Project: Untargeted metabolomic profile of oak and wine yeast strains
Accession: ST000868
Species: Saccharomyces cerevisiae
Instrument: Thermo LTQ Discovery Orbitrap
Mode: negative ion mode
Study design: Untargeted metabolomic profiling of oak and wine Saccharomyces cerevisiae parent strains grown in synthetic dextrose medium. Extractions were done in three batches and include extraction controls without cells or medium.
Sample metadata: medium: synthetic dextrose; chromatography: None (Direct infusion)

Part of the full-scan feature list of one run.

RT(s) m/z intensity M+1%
31 72.918 5.7e4 -
32 656.165 3.9e5 -
32 656.129 3.6e5 -
32 656.421 1.7e5 -
32 656.471 1.4e5 -
32 164.036 1.0e5 -
32 72.892 7.7e4 -
32 72.926 4.7e4 -
32 164.100 4.1e4 -
32 198.986 3.7e4 -
32 81.645 2.7e4 -
32 656.061 6.1e5 -
32 164.019 1.3e5 -
32 164.007 9.3e4 -
32 164.039 5.9e4 -
32 72.911 4.2e4 -
33 656.139 2.9e5 -
33 326.574 1.9e5 -
33 163.956 7.4e4 -
33 655.706 4.3e5 -
33 326.554 1.3e5 -
33 163.969 9.0e4 -
33 163.917 8.7e4 -
33 72.858 7.5e4 -
33 163.991 5.7e4 -
33 196.465 4.6e4 -
33 196.417 2.6e4 -
34 656.108 2.2e5 -
34 656.370 1.0e5 -
34 72.902 6.9e4 -
34 97.030 2.5e4 -
34 196.563 2.4e4 -
34 655.475 2.4e5 -
34 163.921 1.3e5 -
34 72.832 7.0e4 -
34 81.642 2.1e4 -
35 655.511 1.8e5 138
35 163.912 1.1e5 -
35 163.962 9.6e4 -
35 72.848 7.6e4 -
